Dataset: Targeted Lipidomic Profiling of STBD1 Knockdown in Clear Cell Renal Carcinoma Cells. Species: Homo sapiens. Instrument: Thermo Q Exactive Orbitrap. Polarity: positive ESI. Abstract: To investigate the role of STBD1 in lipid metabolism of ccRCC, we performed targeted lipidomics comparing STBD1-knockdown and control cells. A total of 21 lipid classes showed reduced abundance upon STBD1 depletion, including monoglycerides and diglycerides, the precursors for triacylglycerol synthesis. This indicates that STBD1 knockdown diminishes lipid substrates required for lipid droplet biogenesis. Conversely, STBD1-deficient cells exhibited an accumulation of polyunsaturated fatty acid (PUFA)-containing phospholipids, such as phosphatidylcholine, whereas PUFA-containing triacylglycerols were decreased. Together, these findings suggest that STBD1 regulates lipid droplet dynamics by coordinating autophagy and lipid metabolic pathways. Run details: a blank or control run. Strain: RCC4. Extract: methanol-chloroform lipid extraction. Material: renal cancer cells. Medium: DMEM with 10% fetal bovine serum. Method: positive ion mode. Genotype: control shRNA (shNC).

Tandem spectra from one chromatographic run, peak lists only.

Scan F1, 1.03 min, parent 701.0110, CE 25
# MAIN PEAKS (25-100%)
97.4842; 437.1920; 119.3337; 115.4392; 213.3105; 78.8309

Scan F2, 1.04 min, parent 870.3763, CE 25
# MAIN PEAKS (25-100%)
455.1689; 456.1710; 454.1717
# OTHER PEAKS (0-25%)
453.1670; 519.3923; 625.4526; 98.8942; 110.8602

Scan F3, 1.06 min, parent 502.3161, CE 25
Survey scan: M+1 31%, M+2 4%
# MAIN PEAKS (25-100%)
88.1127
# OTHER PEAKS (0-25%)
119.0860

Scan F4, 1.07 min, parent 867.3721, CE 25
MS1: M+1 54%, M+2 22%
# MAIN PEAKS (25-100%)
453.1676

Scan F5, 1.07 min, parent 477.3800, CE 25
# MAIN PEAKS (25-100%)
102.1282

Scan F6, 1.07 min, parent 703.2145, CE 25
# MAIN PEAKS (25-100%)
97.4823; 119.0862; 246.9803; 297.0971; 219.3239; 131.7423; 175.5052

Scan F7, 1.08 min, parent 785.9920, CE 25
# MAIN PEAKS (25-100%)
330.0364; 271.1693; 274.3214; 174.0717; 103.0966

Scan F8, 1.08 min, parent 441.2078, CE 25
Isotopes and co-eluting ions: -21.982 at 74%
# MAIN PEAKS (25-100%)
119.0858
# OTHER PEAKS (0-25%)
441.2064; 120.0891; 133.0650

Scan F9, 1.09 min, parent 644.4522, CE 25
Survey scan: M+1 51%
# MAIN PEAKS (25-100%)
230.2480

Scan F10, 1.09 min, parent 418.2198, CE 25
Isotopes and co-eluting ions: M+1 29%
# MAIN PEAKS (25-100%)
119.0859; 120.0892; 121.0925
# OTHER PEAKS (0-25%)
122.0960; 256.2631; 400.3792

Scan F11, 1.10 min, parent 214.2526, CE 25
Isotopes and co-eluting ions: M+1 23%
# MAIN PEAKS (25-100%)
214.2529
# OTHER PEAKS (0-25%)
214.0060; 214.2193; 214.2106

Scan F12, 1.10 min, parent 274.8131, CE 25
# MAIN PEAKS (25-100%)
256.2634; 106.0867; 88.0763
# OTHER PEAKS (0-25%)
102.0918

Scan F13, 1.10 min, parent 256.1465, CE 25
# MAIN PEAKS (25-100%)
102.0919; 88.0763

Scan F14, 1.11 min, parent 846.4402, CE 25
# MAIN PEAKS (25-100%)
119.0859
# OTHER PEAKS (0-25%)
135.0805; 415.2114; 281.1375; 562.0181; 339.7650; 486.4052; 507.8147; 281.8869

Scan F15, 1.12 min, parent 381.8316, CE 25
# MAIN PEAKS (25-100%)
97.4851; 97.4797; 121.5853; 224.3493; 275.8648; 127.3003

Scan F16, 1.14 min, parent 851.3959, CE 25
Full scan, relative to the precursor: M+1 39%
# MAIN PEAKS (25-100%)
437.1938
# OTHER PEAKS (0-25%)
205.8505; 195.9245; 264.7576

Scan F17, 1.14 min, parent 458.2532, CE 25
# MAIN PEAKS (25-100%)
119.0860; 161.1326
# OTHER PEAKS (0-25%)
162.1358; 135.0804; 120.0893; 386.0420; 301.7290; 122.8902

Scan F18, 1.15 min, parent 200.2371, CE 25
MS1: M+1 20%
# MAIN PEAKS (25-100%)
200.2374
# OTHER PEAKS (0-25%)
85.1020

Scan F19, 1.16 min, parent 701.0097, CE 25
# MAIN PEAKS (25-100%)
97.4841; 276.0378; 206.7185; 184.4515; 208.0588; 207.3714

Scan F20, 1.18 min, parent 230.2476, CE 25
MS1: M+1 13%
# MAIN PEAKS (25-100%)
230.2480
# OTHER PEAKS (0-25%)
212.2372

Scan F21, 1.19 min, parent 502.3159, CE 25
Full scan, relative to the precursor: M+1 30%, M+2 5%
# MAIN PEAKS (25-100%)
88.1127
# OTHER PEAKS (0-25%)
119.0858; 135.0808; 161.1326

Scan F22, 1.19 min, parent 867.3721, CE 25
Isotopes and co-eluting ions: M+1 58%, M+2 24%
# MAIN PEAKS (25-100%)
453.1674
# OTHER PEAKS (0-25%)
183.0375; 137.1296; 390.6508; 233.9864; 133.9894

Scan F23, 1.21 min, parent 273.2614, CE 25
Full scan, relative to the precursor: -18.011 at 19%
# MAIN PEAKS (25-100%)
255.2513; 273.2619
# OTHER PEAKS (0-25%)
100.0759

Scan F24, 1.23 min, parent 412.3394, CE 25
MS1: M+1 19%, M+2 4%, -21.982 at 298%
# MAIN PEAKS (25-100%)
412.3397
# OTHER PEAKS (0-25%)
103.0796; 103.0874

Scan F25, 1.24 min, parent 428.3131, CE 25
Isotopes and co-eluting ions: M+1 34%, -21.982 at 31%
# MAIN PEAKS (25-100%)
428.3134
# OTHER PEAKS (0-25%)
206.0555; 253.1027; 193.8525

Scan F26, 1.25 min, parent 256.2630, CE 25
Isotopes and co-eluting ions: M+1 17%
# MAIN PEAKS (25-100%)
256.2635
# OTHER PEAKS (0-25%)
88.0762

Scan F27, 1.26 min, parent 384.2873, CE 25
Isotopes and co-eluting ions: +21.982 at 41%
# MAIN PEAKS (25-100%)
384.2866; 338.3402; 227.8504

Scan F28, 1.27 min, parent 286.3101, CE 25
# MAIN PEAKS (25-100%)
286.3070
# OTHER PEAKS (0-25%)
251.2002; 269.2102; 230.2459; 86.0602; 156.8078

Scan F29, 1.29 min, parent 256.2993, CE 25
# MAIN PEAKS (25-100%)
256.2997
# OTHER PEAKS (0-25%)
88.0765; 189.7808; 111.8924; 99.0875

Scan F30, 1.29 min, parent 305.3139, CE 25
# MAIN PEAKS (25-100%)
305.3145
# OTHER PEAKS (0-25%)
287.3062; 138.0214; 232.2778; 298.7055; 98.1134

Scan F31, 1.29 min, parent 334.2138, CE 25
# MAIN PEAKS (25-100%)
214.0062; 164.9299; 189.0245; 212.2660; 104.9580; 186.8817

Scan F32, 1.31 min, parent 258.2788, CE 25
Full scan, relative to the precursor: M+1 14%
# MAIN PEAKS (25-100%)
258.2792
# OTHER PEAKS (0-25%)
240.2686

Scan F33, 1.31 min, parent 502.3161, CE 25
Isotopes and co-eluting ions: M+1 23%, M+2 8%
# MAIN PEAKS (25-100%)
88.1127
# OTHER PEAKS (0-25%)
119.0859; 356.7339; 182.7853

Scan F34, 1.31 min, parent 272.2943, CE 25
# MAIN PEAKS (25-100%)
272.2944; 254.2477
# OTHER PEAKS (0-25%)
214.0059; 82.8669; 102.0836

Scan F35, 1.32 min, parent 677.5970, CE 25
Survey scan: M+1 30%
# MAIN PEAKS (25-100%)
677.5991
# OTHER PEAKS (0-25%)
99.0448; 470.2486; 226.8282; 307.7327; 155.9202

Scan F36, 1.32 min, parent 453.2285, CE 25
# MAIN PEAKS (25-100%)
102.1283
# OTHER PEAKS (0-25%)
221.7845; 237.1048; 364.4478; 148.0604; 311.2952

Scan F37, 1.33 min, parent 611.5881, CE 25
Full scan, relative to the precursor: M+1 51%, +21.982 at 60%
# MAIN PEAKS (25-100%)
310.2916; 611.5901
# OTHER PEAKS (0-25%)
284.2957; 309.2957; 480.2278; 140.1440; 311.9228; 112.1185; 375.3983; 169.1432

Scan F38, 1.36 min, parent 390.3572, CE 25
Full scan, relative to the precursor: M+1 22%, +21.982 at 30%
# MAIN PEAKS (25-100%)
390.3575
# OTHER PEAKS (0-25%)
328.3211; 284.2948; 147.0437; 214.9597

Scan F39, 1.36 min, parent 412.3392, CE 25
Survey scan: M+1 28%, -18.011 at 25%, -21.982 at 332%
# MAIN PEAKS (25-100%)
412.3401
# OTHER PEAKS (0-25%)
190.1495; 243.1511; 131.0767

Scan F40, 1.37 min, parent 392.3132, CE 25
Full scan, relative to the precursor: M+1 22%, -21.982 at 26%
# MAIN PEAKS (25-100%)
392.3142
# OTHER PEAKS (0-25%)
367.8661; 227.0223; 167.1198

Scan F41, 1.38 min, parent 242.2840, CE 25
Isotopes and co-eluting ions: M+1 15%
# MAIN PEAKS (25-100%)
242.2842
# OTHER PEAKS (0-25%)
242.2440; 242.1200

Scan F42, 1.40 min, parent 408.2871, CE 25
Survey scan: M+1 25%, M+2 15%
# MAIN PEAKS (25-100%)
408.2867; 320.0699; 119.1334; 85.9499; 165.0082

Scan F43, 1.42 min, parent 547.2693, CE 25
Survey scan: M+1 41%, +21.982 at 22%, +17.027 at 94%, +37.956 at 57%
# MAIN PEAKS (25-100%)
119.0859
# OTHER PEAKS (0-25%)
133.0651

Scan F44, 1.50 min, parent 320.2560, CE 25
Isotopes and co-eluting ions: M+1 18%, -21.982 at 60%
# MAIN PEAKS (25-100%)
320.2562
# OTHER PEAKS (0-25%)
164.9302; 200.0406; 176.8626; 107.0293; 184.2014

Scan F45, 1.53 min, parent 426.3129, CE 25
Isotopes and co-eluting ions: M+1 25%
# MAIN PEAKS (25-100%)
88.1127
# OTHER PEAKS (0-25%)
209.0582; 137.1735

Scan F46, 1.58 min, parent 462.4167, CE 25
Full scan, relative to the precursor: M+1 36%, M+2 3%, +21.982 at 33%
# MAIN PEAKS (25-100%)
462.4154
# OTHER PEAKS (0-25%)
356.3522; 400.3789; 312.3260; 119.0861; 135.0803; 384.2912

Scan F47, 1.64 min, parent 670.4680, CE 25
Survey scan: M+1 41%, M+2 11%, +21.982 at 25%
# MAIN PEAKS (25-100%)
536.3943; 670.4672; 256.2637
# OTHER PEAKS (0-25%)
402.3228; 119.0858; 580.9554; 580.8671; 254.2484; 302.0560; 308.7649

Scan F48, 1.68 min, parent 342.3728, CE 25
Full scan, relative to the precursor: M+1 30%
# MAIN PEAKS (25-100%)
342.3731

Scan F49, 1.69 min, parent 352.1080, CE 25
# MAIN PEAKS (25-100%)
102.1283
# OTHER PEAKS (0-25%)
184.0740; 308.8210

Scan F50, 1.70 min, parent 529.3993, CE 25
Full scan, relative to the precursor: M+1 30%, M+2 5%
# MAIN PEAKS (25-100%)
184.0735
# OTHER PEAKS (0-25%)
86.0972; 529.3986

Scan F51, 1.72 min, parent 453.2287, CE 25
# MAIN PEAKS (25-100%)
102.1282
# OTHER PEAKS (0-25%)
146.0623; 191.2121; 162.9585; 132.8235

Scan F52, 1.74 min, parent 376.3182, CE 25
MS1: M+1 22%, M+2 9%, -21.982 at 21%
# MAIN PEAKS (25-100%)
376.3180
# OTHER PEAKS (0-25%)
314.3316; 312.3253; 364.6644; 313.3312; 255.9712; 93.1129; 126.0979

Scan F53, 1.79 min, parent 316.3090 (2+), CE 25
# MAIN PEAKS (25-100%)
492.4753; 140.1435; 316.3096
# OTHER PEAKS (0-25%)
493.4774; 295.2852; 266.8928; 97.4844; 450.4275; 141.1469

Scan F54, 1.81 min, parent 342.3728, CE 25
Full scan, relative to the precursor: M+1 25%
# MAIN PEAKS (25-100%)
342.3731
# OTHER PEAKS (0-25%)
85.5897

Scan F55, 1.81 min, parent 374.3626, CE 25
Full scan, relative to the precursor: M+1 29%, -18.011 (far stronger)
# MAIN PEAKS (25-100%)
374.3623
# OTHER PEAKS (0-25%)
312.3263; 356.3544; 173.9572; 88.0761

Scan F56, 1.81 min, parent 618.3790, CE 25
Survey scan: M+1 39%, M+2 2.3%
# MAIN PEAKS (25-100%)
88.1127
# OTHER PEAKS (0-25%)
119.0857; 97.4837

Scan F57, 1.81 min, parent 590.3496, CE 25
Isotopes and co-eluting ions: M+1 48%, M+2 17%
# MAIN PEAKS (25-100%)
119.0859
# OTHER PEAKS (0-25%)
133.0652; 263.1282; 531.2744; 243.1024; 129.0544; 111.0444; 411.1791; 571.9796; 157.1012

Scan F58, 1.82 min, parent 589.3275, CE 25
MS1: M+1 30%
# MAIN PEAKS (25-100%)
140.1431; 443.2277; 274.7105

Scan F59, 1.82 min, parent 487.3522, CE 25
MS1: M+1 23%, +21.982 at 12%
# MAIN PEAKS (25-100%)
346.3333
# OTHER PEAKS (0-25%)
95.0042; 297.7663

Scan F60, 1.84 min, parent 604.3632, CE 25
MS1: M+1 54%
# MAIN PEAKS (25-100%)
119.0858
# OTHER PEAKS (0-25%)
133.0655; 314.3295; 323.7627; 365.9688; 194.1144; 308.9893; 110.8998

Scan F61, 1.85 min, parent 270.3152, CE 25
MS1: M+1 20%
# MAIN PEAKS (25-100%)
270.3156
# OTHER PEAKS (0-25%)
252.2041

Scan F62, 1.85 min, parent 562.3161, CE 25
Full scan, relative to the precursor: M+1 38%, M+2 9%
# MAIN PEAKS (25-100%)
119.0859
# OTHER PEAKS (0-25%)
133.0647; 263.1277; 397.2072

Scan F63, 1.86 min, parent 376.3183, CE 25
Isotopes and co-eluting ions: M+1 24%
# MAIN PEAKS (25-100%)
376.3188
# OTHER PEAKS (0-25%)
366.3963; 91.0146; 159.9416

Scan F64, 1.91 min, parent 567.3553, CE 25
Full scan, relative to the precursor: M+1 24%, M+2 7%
# MAIN PEAKS (25-100%)
104.1075; 508.2823
# OTHER PEAKS (0-25%)
86.0971; 567.3551

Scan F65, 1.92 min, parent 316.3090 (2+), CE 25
# MAIN PEAKS (25-100%)
492.4753; 140.1435; 316.3111
# OTHER PEAKS (0-25%)
493.4801; 266.8930; 97.4826; 295.2840; 87.8081; 450.4274; 475.1415

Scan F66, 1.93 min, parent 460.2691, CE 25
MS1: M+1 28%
# MAIN PEAKS (25-100%)
119.0859
# OTHER PEAKS (0-25%)
135.0806; 107.0855; 108.8500

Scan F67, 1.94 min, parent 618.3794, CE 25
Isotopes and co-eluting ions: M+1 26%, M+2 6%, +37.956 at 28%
# MAIN PEAKS (25-100%)
88.1127
# OTHER PEAKS (0-25%)
119.0857

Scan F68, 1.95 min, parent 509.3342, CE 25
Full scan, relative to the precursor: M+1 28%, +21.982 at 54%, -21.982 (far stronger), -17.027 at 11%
# MAIN PEAKS (25-100%)
466.2928
# OTHER PEAKS (0-25%)
448.2827; 509.3335; 346.3332; 368.2883; 120.9665; 195.0031; 176.9916

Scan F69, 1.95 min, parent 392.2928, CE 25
# MAIN PEAKS (25-100%)
262.1779
# OTHER PEAKS (0-25%)
81.0194; 94.0272; 276.1942; 164.1045; 250.1796; 219.1636

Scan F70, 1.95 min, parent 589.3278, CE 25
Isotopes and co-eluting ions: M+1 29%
# MAIN PEAKS (25-100%)
531.3141; 470.2634; 306.1335; 144.9219
# OTHER PEAKS (0-25%)
164.8723; 125.8913

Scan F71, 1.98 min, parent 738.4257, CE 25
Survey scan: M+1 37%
# MAIN PEAKS (25-100%)
102.1283

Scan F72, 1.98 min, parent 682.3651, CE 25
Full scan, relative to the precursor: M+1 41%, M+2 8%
# MAIN PEAKS (25-100%)
581.2429; 637.3056
# OTHER PEAKS (0-25%)
525.1813; 393.0800; 275.2995

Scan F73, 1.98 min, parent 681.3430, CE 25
# MAIN PEAKS (25-100%)
580.9394; 101.9671; 580.8576; 609.4523; 143.8682

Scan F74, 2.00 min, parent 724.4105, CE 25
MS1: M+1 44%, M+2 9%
# MAIN PEAKS (25-100%)
88.1127
# OTHER PEAKS (0-25%)
97.4845

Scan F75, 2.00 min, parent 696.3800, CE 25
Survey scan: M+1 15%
# MAIN PEAKS (25-100%)
97.4829
# OTHER PEAKS (0-25%)
358.4881; 441.1220; 383.1519; 90.7163; 85.6540; 88.2081; 214.2259; 128.7772; 260.3660

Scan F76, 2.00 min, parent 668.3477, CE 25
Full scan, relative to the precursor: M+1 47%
# MAIN PEAKS (25-100%)
581.2429; 637.3059
# OTHER PEAKS (0-25%)
525.1814; 393.0849; 337.0240; 581.3804; 469.1069; 296.1393; 263.2503; 80.8745

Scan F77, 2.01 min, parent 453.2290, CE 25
# MAIN PEAKS (25-100%)
102.1282
# OTHER PEAKS (0-25%)
97.4843; 97.4786; 83.8466; 79.1310; 188.2901

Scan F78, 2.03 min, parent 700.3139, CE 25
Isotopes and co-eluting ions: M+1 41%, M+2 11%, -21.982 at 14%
# MAIN PEAKS (25-100%)
659.2869
# OTHER PEAKS (0-25%)
659.1809; 662.2880; 340.1810; 78.8829; 227.9879; 117.0934

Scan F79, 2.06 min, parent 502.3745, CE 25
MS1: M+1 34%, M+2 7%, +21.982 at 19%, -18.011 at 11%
# MAIN PEAKS (25-100%)
502.3759; 200.2009
# OTHER PEAKS (0-25%)
88.1127; 448.2932; 88.0762

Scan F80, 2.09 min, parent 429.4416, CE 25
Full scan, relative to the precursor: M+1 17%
# MAIN PEAKS (25-100%)
200.2012; 256.2637; 228.2325; 429.4415
# OTHER PEAKS (0-25%)
208.9340; 285.7684; 124.8439

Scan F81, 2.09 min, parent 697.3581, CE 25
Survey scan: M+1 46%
# MAIN PEAKS (25-100%)
382.7833; 316.0909; 208.8235; 112.1443; 160.9034; 89.8869

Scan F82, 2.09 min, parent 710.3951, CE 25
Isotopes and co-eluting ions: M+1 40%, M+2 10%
# MAIN PEAKS (25-100%)
580.9312; 332.2384
# OTHER PEAKS (0-25%)
304.8682; 481.0276; 229.0652; 270.2115; 117.0309

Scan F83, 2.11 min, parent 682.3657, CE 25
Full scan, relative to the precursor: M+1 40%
# MAIN PEAKS (25-100%)
581.2430; 637.3052; 525.1810
# OTHER PEAKS (0-25%)
162.1713; 508.5109; 552.4328; 618.3271; 89.0542; 432.7531; 257.8734

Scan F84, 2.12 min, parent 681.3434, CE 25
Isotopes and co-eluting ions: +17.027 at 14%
# MAIN PEAKS (25-100%)
97.4841; 97.4789; 145.3795; 344.2160; 170.8686; 118.3508

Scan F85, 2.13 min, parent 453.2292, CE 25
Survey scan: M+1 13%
# MAIN PEAKS (25-100%)
102.1282
# OTHER PEAKS (0-25%)
340.1573; 225.2669

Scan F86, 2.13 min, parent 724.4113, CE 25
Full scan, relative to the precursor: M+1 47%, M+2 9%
# MAIN PEAKS (25-100%)
88.1128
# OTHER PEAKS (0-25%)
633.1489; 475.4132; 161.1839; 94.0503

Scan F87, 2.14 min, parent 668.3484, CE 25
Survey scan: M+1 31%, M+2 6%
# MAIN PEAKS (25-100%)
581.2415; 637.3022; 340.8153
# OTHER PEAKS (0-25%)
184.0741

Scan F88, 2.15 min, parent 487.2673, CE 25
# MAIN PEAKS (25-100%)
247.0581; 487.2658; 241.2159; 346.3322

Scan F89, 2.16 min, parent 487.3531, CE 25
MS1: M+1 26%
# MAIN PEAKS (25-100%)
247.0580; 241.2165; 346.3318
# OTHER PEAKS (0-25%)
247.2417; 351.2947; 256.2513; 260.2790; 139.8216

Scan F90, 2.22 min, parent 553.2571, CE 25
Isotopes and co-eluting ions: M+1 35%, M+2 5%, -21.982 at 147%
# MAIN PEAKS (25-100%)
553.2559
# OTHER PEAKS (0-25%)
97.4793; 97.4855; 145.4345; 213.7713; 130.4134; 394.5380; 86.8321; 95.9990

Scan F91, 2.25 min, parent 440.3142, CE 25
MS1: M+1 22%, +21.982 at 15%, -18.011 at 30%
# MAIN PEAKS (25-100%)
257.2077; 233.8811; 102.1286; 95.8864; 106.1099; 153.8485

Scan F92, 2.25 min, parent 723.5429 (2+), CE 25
# MAIN PEAKS (25-100%)
97.4847; 117.0914; 115.0753; 175.1325; 108.0862; 233.1755; 87.0448; 232.2065; 99.0813; 81.3695

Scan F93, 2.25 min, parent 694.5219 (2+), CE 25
# MAIN PEAKS (25-100%)
175.1330; 117.0915; 97.4818; 233.1749; 115.0755; 1168.7144; 291.2183; 956.0040; 860.9401; 108.0866

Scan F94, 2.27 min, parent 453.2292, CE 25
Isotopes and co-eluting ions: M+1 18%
# MAIN PEAKS (25-100%)
102.1282
# OTHER PEAKS (0-25%)
316.8693; 178.1159; 125.0957; 83.8943

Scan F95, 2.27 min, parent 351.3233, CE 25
# MAIN PEAKS (25-100%)
351.3229
# OTHER PEAKS (0-25%)
102.1283; 90.9771; 295.2603; 93.0869

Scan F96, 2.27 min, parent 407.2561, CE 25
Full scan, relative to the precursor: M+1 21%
# MAIN PEAKS (25-100%)
165.0312; 127.0157; 407.2567
# OTHER PEAKS (0-25%)
183.0418; 361.3269; 403.2769; 335.8430; 107.1301

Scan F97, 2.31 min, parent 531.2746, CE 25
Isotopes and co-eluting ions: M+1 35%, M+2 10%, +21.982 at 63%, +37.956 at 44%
# MAIN PEAKS (25-100%)
119.0859
# OTHER PEAKS (0-25%)
133.0647; 184.0730; 104.1071

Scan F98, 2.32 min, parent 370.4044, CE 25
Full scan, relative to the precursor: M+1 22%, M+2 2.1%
# MAIN PEAKS (25-100%)
370.4046
# OTHER PEAKS (0-25%)
94.9435; 80.1019; 290.2368; 75.0915; 298.7782

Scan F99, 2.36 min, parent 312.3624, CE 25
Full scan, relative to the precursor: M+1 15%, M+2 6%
# MAIN PEAKS (25-100%)
312.3625
# OTHER PEAKS (0-25%)
97.4808; 258.9607

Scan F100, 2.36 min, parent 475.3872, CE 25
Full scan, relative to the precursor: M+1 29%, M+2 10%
# MAIN PEAKS (25-100%)
194.1154
# OTHER PEAKS (0-25%)
360.1964; 216.9158; 426.8325; 153.8610; 112.9301; 156.1434

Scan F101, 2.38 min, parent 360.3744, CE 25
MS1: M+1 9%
# MAIN PEAKS (25-100%)
360.3744
# OTHER PEAKS (0-25%)
97.4813

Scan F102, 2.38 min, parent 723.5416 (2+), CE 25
# MAIN PEAKS (25-100%)
117.0914; 175.1330; 97.4821; 115.0755; 87.0448; 233.1760; 964.9492; 120.2770; 865.8798; 416.1976

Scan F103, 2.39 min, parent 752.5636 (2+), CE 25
# MAIN PEAKS (25-100%)
117.0915; 175.1332; 108.0861; 115.0762; 97.4819; 137.1066
# OTHER PEAKS (0-25%)
421.9314; 281.3255; 80.0937; 157.1227

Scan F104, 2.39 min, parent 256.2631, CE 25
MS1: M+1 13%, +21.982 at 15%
# MAIN PEAKS (25-100%)
256.2632
# OTHER PEAKS (0-25%)
217.7612; 254.1517; 135.9585

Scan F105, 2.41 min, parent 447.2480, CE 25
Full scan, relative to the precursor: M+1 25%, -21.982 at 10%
# MAIN PEAKS (25-100%)
447.2475; 148.9978
# OTHER PEAKS (0-25%)
299.2567; 226.1548; 286.2925; 99.9289

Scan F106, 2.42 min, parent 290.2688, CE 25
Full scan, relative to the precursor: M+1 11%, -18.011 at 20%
# MAIN PEAKS (25-100%)
290.2685
# OTHER PEAKS (0-25%)
242.2475; 163.9460; 170.9966; 198.0204; 128.1159; 99.9094; 93.9914; 208.9229

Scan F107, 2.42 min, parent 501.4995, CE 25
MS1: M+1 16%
# MAIN PEAKS (25-100%)
256.2627; 228.2332; 202.3748; 80.8479; 281.5058; 91.2603; 442.6370; 128.5420; 308.3463

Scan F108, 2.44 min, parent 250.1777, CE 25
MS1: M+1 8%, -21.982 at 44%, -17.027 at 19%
# MAIN PEAKS (25-100%)
250.1785
# OTHER PEAKS (0-25%)
191.8686

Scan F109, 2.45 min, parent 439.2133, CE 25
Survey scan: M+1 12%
# MAIN PEAKS (25-100%)
102.1282; 88.1126
# OTHER PEAKS (0-25%)
97.4799; 97.4857; 235.6078; 346.6011; 272.4226; 114.4739; 147.6378

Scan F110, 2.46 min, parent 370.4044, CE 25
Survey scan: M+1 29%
# MAIN PEAKS (25-100%)
370.4045
# OTHER PEAKS (0-25%)
97.4820; 118.8143; 152.4209; 251.6423; 207.1444

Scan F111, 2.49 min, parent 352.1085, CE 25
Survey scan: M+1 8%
# MAIN PEAKS (25-100%)
102.1283
# OTHER PEAKS (0-25%)
151.8869; 79.9485

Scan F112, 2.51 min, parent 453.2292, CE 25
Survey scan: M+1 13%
# MAIN PEAKS (25-100%)
102.1283
# OTHER PEAKS (0-25%)
97.4829; 213.6517; 138.9137; 110.2153

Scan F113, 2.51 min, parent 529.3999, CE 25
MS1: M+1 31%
# MAIN PEAKS (25-100%)
184.0736; 104.1075; 529.4016
# OTHER PEAKS (0-25%)
511.3889; 86.0971

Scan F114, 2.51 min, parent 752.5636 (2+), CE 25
# MAIN PEAKS (25-100%)
117.0912; 175.1331; 233.1746; 115.0758; 97.4840; 87.0447; 157.1229; 99.0811; 1355.7704
# OTHER PEAKS (0-25%)
291.2162

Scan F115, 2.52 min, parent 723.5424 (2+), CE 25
# MAIN PEAKS (25-100%)
117.0913; 233.1748; 175.1329; 115.0757; 97.4850; 966.4934; 87.0446; 102.8936; 338.7784; 355.0815

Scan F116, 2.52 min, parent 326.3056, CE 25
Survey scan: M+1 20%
# MAIN PEAKS (25-100%)
326.3033; 298.2148; 211.9481; 200.9181

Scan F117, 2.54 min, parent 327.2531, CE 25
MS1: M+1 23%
# MAIN PEAKS (25-100%)
327.2506; 109.1024; 111.1176; 203.1404; 97.1015; 95.0861; 102.9024

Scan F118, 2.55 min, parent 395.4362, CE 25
# MAIN PEAKS (25-100%)
395.4369
# OTHER PEAKS (0-25%)
319.3022; 387.3952; 95.0860; 328.0141; 268.8224; 79.0713
